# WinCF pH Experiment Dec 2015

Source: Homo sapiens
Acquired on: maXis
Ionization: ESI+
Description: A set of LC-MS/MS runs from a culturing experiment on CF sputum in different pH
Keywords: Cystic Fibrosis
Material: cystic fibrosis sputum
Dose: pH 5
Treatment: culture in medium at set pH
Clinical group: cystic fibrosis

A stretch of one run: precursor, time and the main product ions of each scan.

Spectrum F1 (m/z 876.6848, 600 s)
++++ [50-100%] at m/z 184.0719.
+++ [15-50%] at m/z 368.4004; 371.1969; 393.3453; 438.4998; 439.5262; 483.5312; 510.5620; 538.6099; 808.5805; 817.6021; 818.6227; 874.6529; 874.9647; 876.6943.
++ [4-15%] at m/z 185.0734; 366.3730; 508.5451.

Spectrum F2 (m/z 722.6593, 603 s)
++++ [50-100%] at m/z 184.0714.
+++ [15-50%] at m/z 185.0751; 578.5255.
++ [4-15%] at m/z 164.0079; 260.1502; 438.5193; 510.5621; 577.5157; 579.5204; 580.5305; 718.8126; 720.5834; 722.6564.
+ [0-4%] at m/z 309.1917; 361.2724; 719.8076; 720.4706; 720.8177.

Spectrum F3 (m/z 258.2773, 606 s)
++++ [50-100%] at m/z 175.0610.
+++ [15-50%] at m/z 147.0656.
++ [4-15%] at m/z 94.0686; 119.0736; 124.0818; 128.0524; 130.0724; 146.0594; 147.0878; 173.0797; 176.0666; 186.0464; 188.0675; 189.0750; 202.0800; 214.1291; 218.1153; 240.2712.

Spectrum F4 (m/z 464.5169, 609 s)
++++ [50-100%] at m/z 464.5161.
+++ [15-50%] at m/z 180.0194; 242.2750; 421.3355; 461.3965.
++ [4-15%] at m/z 137.1338; 154.0909; 166.1223; 209.1950; 225.1109; 265.2698; 273.0580; 276.0125; 282.3133; 298.1308; 339.1597; 391.1705; 462.4560.

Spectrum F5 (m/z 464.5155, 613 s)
++++ [50-100%] at m/z 464.5117.
+++ [15-50%] at m/z 462.4636; 462.4964.
++ [4-15%] at m/z 112.1214; 123.1134; 151.0711; 168.0027; 197.0722; 210.1299; 239.2392; 240.2673; 256.2267; 305.2393; 323.1522; 324.3146; 409.6617; 432.4004; 448.4535.

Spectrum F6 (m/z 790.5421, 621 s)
++++ [50-100%] at m/z 184.0715.
+++ [15-50%] at m/z 508.5426.
++ [4-15%] at m/z 185.0754; 186.0770; 509.5541; 510.5599; 605.5500; 606.5540; 621.3656; 787.6860; 788.6088; 788.6899; 788.7236.
+ [0-4%] at m/z 164.0079; 265.2506; 649.5134; 788.5221; 790.5484.

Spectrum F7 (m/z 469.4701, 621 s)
++++ [50-100%] at m/z 244.2597; 467.5291.
+++ [15-50%] at m/z 124.0907; 139.1409; 222.1205; 243.2850; 245.2673; 329.1704; 331.1246; 409.4012; 450.4696; 466.5306.
++ [4-15%] at m/z 147.1168; 210.1105; 282.3102; 316.1516; 422.4727; 467.9561.

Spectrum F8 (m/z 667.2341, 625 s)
++++ [50-100%] at m/z 123.1156; 163.0877; 193.0796; 195.1124; 225.1001; 251.2300; 341.3128; 386.2429; 498.3192; 663.7701; 664.4682.
+++ [15-50%] at m/z 122.0701; 125.0776; 265.2691; 286.3017; 607.5463; 610.5831; 665.4227.

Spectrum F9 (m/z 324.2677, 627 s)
++++ [50-100%] at m/z 324.2687.
+++ [15-50%] at m/z 322.3059.
++ [4-15%] at m/z 99.0151; 100.0265; 102.0767; 112.0251; 123.0714; 124.0835; 126.0375; 143.0410; 146.0211; 208.1575; 211.1395; 214.0961; 283.1445; 289.1098; 306.0870; 322.2626.

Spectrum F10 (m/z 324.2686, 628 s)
++++ [50-100%] at m/z 324.2690.
+++ [15-50%] at m/z 322.3080.
++ [4-15%] at m/z 99.0270; 128.0541; 147.0752; 163.1503; 191.0326; 199.1763; 230.1609; 251.1259; 253.1366; 254.1244; 268.9468; 280.1421; 286.3069; 294.3217; 296.1218; 322.0951.

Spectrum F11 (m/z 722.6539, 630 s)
++++ [50-100%] at m/z 184.0711.
+++ [15-50%] at m/z 185.0759; 482.5220; 577.5073; 578.5178; 579.5237; 720.4204; 722.6544.
++ [4-15%] at m/z 255.1176; 286.3093; 499.2854; 510.5678; 580.5330; 719.5067; 719.8219; 720.5826; 720.6583; 720.8104.

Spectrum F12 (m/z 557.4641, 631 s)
++++ [50-100%] at m/z 270.2779; 311.2919; 312.2936; 554.5505; 555.5529.
+++ [15-50%] at m/z 109.1050; 123.0807; 137.1339; 218.1329; 271.2249; 271.2803; 294.3194; 322.3463; 417.3435; 459.3947; 514.4102; 555.4709; 555.6122.
